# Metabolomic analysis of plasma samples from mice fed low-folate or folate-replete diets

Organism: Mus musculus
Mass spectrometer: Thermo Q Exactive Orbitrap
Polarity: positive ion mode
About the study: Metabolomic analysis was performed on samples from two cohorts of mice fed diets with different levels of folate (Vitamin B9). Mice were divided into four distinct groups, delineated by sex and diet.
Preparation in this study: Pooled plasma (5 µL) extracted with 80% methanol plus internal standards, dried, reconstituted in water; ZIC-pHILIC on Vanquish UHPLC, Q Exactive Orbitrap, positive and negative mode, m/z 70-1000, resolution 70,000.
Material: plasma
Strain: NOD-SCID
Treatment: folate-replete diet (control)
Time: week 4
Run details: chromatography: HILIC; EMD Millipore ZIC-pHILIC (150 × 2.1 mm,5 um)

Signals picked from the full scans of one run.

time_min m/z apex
6.65 167.034 9.6e4
6.65 180.102 9.4e4
6.65 226.180 8.8e4
6.65 229.118 7.4e4
6.67 497.134 5.8e5
6.67 145.986 4.2e5
6.67 199.064 3.6e5
6.67 752.660 1.5e5
6.67 213.113 1.2e5
6.67 873.136 1.2e5
6.67 747.270 1.1e5
6.67 184.108 8.9e4
6.69 186.076 4.1e5
6.69 186.124 2.9e5
6.69 877.602 2.3e5
6.69 282.049 1.9e5
6.69 192.888 1.7e5
6.69 477.162 1.5e5
6.69 217.107 9.6e4
6.69 173.137 9.0e4
6.71 196.072 7.2e5
6.71 276.196 3.9e5
6.71 130.061 2.6e5
6.71 222.097 2.0e5
6.71 87.175 1.7e5
6.71 84.620 1.5e5
6.71 245.161 1.4e5
6.71 249.185 9.5e4
6.71 237.196 8.7e4
6.73 455.180 9.8e5
6.73 878.271 7.0e5
6.73 204.087 5.5e5
6.73 172.060 5.3e5
6.73 212.104 4.3e5
6.73 144.066 3.4e5
6.73 752.804 2.6e5
6.73 326.844 2.3e5
6.73 126.055 2.1e5
6.73 140.118 1.9e5
6.73 753.090 1.5e5
6.73 318.191 1.5e5
6.73 359.145 1.4e5
6.73 170.118 1.3e5
6.73 168.066 1.2e5
6.73 113.048 9.1e4
6.75 90.091 7.5e5
6.75 211.069 6.0e5
6.75 878.605 3.5e5
6.75 171.077 1.7e5
6.75 143.082 1.5e5
6.77 244.079 5.3e5
6.77 228.134 3.0e5
6.77 843.069 1.9e5
6.77 272.150 1.3e5
6.77 303.155 1.3e5
6.77 787.662 1.0e5
6.79 90.066 2.0e5
6.79 150.113 1.9e5
6.79 87.175 1.8e5
6.79 182.067 1.1e5
6.79 109.076 1.0e5
6.79 219.195 9.1e4
6.81 769.157 5.7e5
6.81 519.116 3.6e5
6.81 84.508 3.6e5
6.81 212.178 2.9e5
6.81 405.199 1.8e5
6.81 89.618 1.7e5
6.81 161.092 1.7e5
6.81 384.221 1.6e5
6.81 758.496 1.5e5
6.81 136.043 1.3e5
6.81 369.008 1.3e5
6.81 828.143 1.2e5
6.81 87.063 1.2e5
6.81 89.729 1.0e5
6.81 206.140 9.9e4
6.81 205.107 8.1e4
6.82 95.060 9.7e5
6.82 286.076 8.7e5
6.82 119.016 8.2e5
6.82 212.085 7.4e5
6.82 121.966 4.7e5
6.82 113.107 2.1e5
6.82 322.187 2.0e5
6.82 129.066 1.9e5
6.82 285.079 1.8e5
6.82 224.113 1.7e5
6.82 842.401 1.7e5
6.82 315.166 1.4e5
6.82 148.060 1.2e5
6.82 134.060 1.2e5
6.82 421.200 1.1e5
6.82 212.128 1.1e5
6.82 420.332 9.0e4
6.84 198.087 9.2e5
6.84 114.055 6.4e5
6.84 878.437 5.9e5
6.84 291.031 5.5e5
6.84 324.845 4.5e5
6.84 614.180 3.3e5
6.84 134.081 2.8e5
6.84 927.017 2.4e5
6.84 212.175 2.3e5
6.84 139.057 2.2e5
6.84 152.082 2.2e5
6.84 423.183 2.0e5
6.84 310.130 1.7e5
6.84 353.160 1.6e5
6.84 193.095 1.6e5
6.84 290.035 1.4e5
6.84 261.121 1.3e5
6.84 158.081 1.0e5
6.84 231.134 8.4e4
6.84 154.086 7.4e4
6.86 871.276 6.8e5
6.86 194.085 6.7e5
6.86 354.156 6.4e5
6.86 235.080 5.1e5
6.86 359.112 2.7e5
6.86 911.184 2.4e5
6.86 257.149 2.3e5
6.86 176.092 2.2e5
6.86 93.045 1.8e5
6.86 364.053 1.7e5
6.86 125.107 1.6e5
6.86 190.107 1.5e5
6.86 170.970 1.4e5
6.86 227.064 1.4e5
6.86 256.129 1.2e5
6.86 246.095 1.0e5
6.86 136.037 1.0e5
6.86 90.177 1.0e5
6.86 332.929 9.7e4
6.86 302.121 9.2e4
6.88 319.136 3.9e5
6.88 212.081 2.7e5
6.88 241.998 2.6e5
6.88 843.404 1.4e5
6.88 836.544 1.4e5
6.88 167.082 1.1e5
6.88 243.996 1.1e5
6.88 251.139 1.0e5
6.88 180.077 9.9e4
6.88 157.097 9.4e4
6.90 140.048 5.0e5
6.90 280.139 3.1e5
6.90 217.068 2.0e5
6.90 754.218 1.6e5
6.90 705.581 1.4e5
6.90 74.060 1.4e5
6.90 213.113 8.8e4
6.90 89.842 7.2e4
6.92 240.095 3.1e5
6.92 90.066 2.0e5
6.92 87.062 1.2e5
6.92 829.554 1.2e5
6.92 734.713 1.1e5
6.92 99.055 1.0e5
6.92 981.480 1.0e5
6.92 119.126 8.6e4
6.94 870.417 8.3e5
6.94 768.907 6.7e5
6.94 188.128 5.4e5
6.94 768.656 4.5e5
6.94 729.368 3.5e5
6.94 980.907 1.5e5
6.94 194.886 1.4e5
6.94 168.077 1.3e5
6.94 839.633 9.0e4
6.96 201.087 5.7e5
6.96 159.076 3.5e5
6.96 154.044 1.4e5
6.96 615.529 1.3e5
6.96 128.954 1.2e5
6.96 156.138 1.1e5
6.96 434.334 1.0e5
6.98 74.024 4.3e5
6.98 245.077 3.5e5
6.98 182.102 3.5e5
6.98 218.114 3.3e5
6.98 209.056 3.1e5
6.98 188.103 2.8e5
6.98 90.066 1.6e5
6.98 165.076 1.5e5
6.98 146.081 1.3e5
6.98 149.060 1.3e5
6.98 192.131 1.2e5
6.98 447.347 9.4e4
6.98 439.210 8.5e4
6.98 171.077 7.7e4
6.98 120.066 7.6e4
6.98 96.744 7.5e4
7.00 871.418 3.9e5
7.00 870.273 2.9e5
7.00 212.081 2.3e5
7.00 378.085 1.6e5
7.00 210.899 1.5e5
7.00 391.960 1.2e5
7.00 232.118 1.1e5
7.00 136.076 1.1e5
7.02 234.918 1.3e5
7.02 887.563 1.1e5
7.02 192.123 9.2e4
7.02 126.091 9.0e4
7.06 217.155 8.3e5
7.06 111.055 5.7e5
7.06 730.370 1.4e5
7.06 236.916 1.3e5
7.06 740.391 1.2e5
7.08 212.014 2.5e5
7.08 745.255 1.3e5
7.08 812.672 1.1e5
7.08 129.105 8.5e4
7.10 871.132 8.3e5
7.10 84.081 6.3e5
7.10 166.072 5.0e5
7.10 761.866 2.3e5
7.10 170.087 2.0e5
7.10 877.220 1.2e5
7.10 217.107 1.1e5
7.12 129.102 4.0e5
7.12 118.081 3.9e5
7.12 89.618 1.4e5
7.12 208.155 1.4e5
7.12 184.108 1.3e5
7.12 249.185 9.5e4
7.14 985.309 2.2e5
7.14 90.066 1.9e5
7.14 87.175 1.7e5
7.14 877.105 1.6e5
7.14 273.048 1.5e5
7.14 341.174 1.4e5
7.14 758.639 1.4e5
7.14 87.063 1.1e5
7.14 154.086 8.5e4
7.16 257.074 4.6e5
7.16 769.658 3.1e5
7.16 178.107 1.6e5
7.16 170.100 1.6e5
7.16 866.773 1.5e5
7.16 866.990 1.4e5
7.16 198.113 1.2e5
7.16 203.103 8.6e4
7.16 228.123 7.9e4
7.18 159.113 3.9e5
7.18 283.126 3.8e5
7.18 84.508 3.5e5
7.18 981.050 2.9e5
7.18 985.474 2.9e5
7.18 118.054 2.9e5
7.18 88.112 2.1e5
7.18 189.123 1.5e5
7.18 781.405 1.4e5
7.18 77.092 9.2e4
7.20 118.082 6.9e5
7.20 769.408 5.0e5
7.20 262.091 4.2e5
7.20 854.841 4.2e5
7.20 876.995 2.7e5
7.20 657.202 2.2e5
7.20 170.085 1.8e5
7.20 317.111 1.7e5
7.20 84.620 1.6e5
7.20 118.101 1.4e5
7.20 118.095 1.3e5
7.20 422.184 1.3e5
7.20 362.138 1.2e5
7.20 740.997 1.1e5
7.20 524.216 9.7e4
7.20 180.102 9.6e4
7.20 373.138 8.8e4
7.22 834.817 7.3e5
7.22 927.796 4.3e5
7.22 835.119 3.1e5
7.22 855.126 3.0e5
7.22 927.910 2.6e5
7.22 892.716 2.6e5
7.22 878.774 1.8e5
7.22 855.414 1.7e5
7.22 207.019 1.7e5
7.22 928.020 1.6e5
7.22 835.412 1.6e5
7.22 374.213 1.6e5
7.22 223.033 1.0e5
7.22 421.200 9.7e4
7.22 97.030 8.1e4
7.24 871.275 4.8e5
7.24 835.017 4.1e5
7.24 500.297 3.8e5
7.24 171.090 2.8e5
7.24 221.035 2.3e5
7.24 86.951 2.2e5
7.24 273.041 2.1e5
7.24 90.066 2.0e5
7.24 80.049 1.9e5
7.24 186.160 1.8e5
7.24 176.128 1.7e5
7.24 787.663 1.7e5
7.24 356.218 1.6e5
7.24 986.621 1.6e5
7.24 252.049 1.6e5
7.24 190.108 1.2e5
7.24 224.113 1.2e5
7.24 90.177 1.1e5
7.24 244.118 1.0e5
7.24 92.732 9.7e4
7.24 199.169 9.5e4
7.24 447.347 9.4e4
7.24 214.085 8.6e4
7.26 910.933 4.5e5
7.26 123.097 3.9e5
7.26 96.081 3.6e5
7.26 87.175 1.9e5
7.26 855.270 1.8e5
7.26 109.076 1.7e5
7.26 241.112 1.6e5
7.26 739.269 1.5e5
7.26 844.693 1.4e5
7.26 76.088 1.4e5
7.26 73.078 1.2e5
7.26 226.180 8.9e4
7.28 873.707 8.2e5
7.28 162.050 4.4e5
7.28 873.992 3.6e5
7.28 192.074 1.3e5
7.30 873.850 6.7e5
7.30 876.884 4.9e5
7.30 227.139 4.2e5
7.30 304.175 2.2e5
7.30 249.127 1.3e5
7.32 322.054 5.6e5
7.32 834.916 5.5e5
7.32 892.860 5.0e5
7.32 764.494 3.7e5
7.32 84.508 2.9e5
7.32 910.432 2.3e5
7.32 926.794 2.2e5
7.32 740.596 1.4e5
7.32 423.183 1.2e5
7.32 277.089 1.2e5
7.32 97.030 8.5e4
7.34 834.517 6.7e5
7.34 893.003 5.6e5
7.34 893.146 5.5e5
7.34 926.905 3.2e5
7.34 212.081 2.2e5
7.34 835.217 2.1e5
7.34 984.973 1.7e5
7.34 168.138 1.5e5
7.34 615.184 1.0e5
7.34 126.074 9.9e4
7.34 96.998 8.7e4
7.36 927.017 8.8e5
7.36 764.244 6.1e5
7.36 893.290 4.3e5
7.36 911.184 4.3e5
7.36 854.556 3.3e5
7.36 854.697 2.9e5
7.36 187.108 2.6e5
7.36 212.015 1.9e5
7.36 304.102 1.5e5
7.36 90.066 1.5e5
7.36 97.014 1.0e5
7.36 193.095 9.7e4
7.37 127.050 3.2e5
7.37 135.030 1.4e5
7.37 81.045 1.3e5
7.37 89.618 1.2e5
7.39 763.993 6.5e5
7.39 117.068 3.6e5
7.39 893.432 3.2e5
7.39 158.045 1.8e5
7.39 175.071 1.8e5
7.41 764.118 7.3e5
7.41 155.010 4.9e5
7.41 368.094 2.8e5
7.41 173.154 1.8e5
7.41 742.485 1.6e5
7.41 74.096 1.1e5
7.43 89.060 1.0e6
7.43 834.716 9.0e5
7.43 116.103 8.7e5
7.43 872.705 5.6e5
7.43 854.984 4.3e5
7.43 966.582 3.9e5
7.43 737.253 3.4e5
7.43 876.772 3.3e5
7.43 122.079 3.2e5
7.43 927.907 2.6e5
7.43 328.063 1.4e5
7.43 98.984 1.0e5
7.45 327.158 9.3e5
7.45 116.065 8.0e5
7.45 116.077 5.2e5
7.45 876.663 2.4e5
7.45 84.508 2.2e5
7.45 877.936 2.2e5
7.45 197.129 2.2e5
7.45 192.131 1.7e5
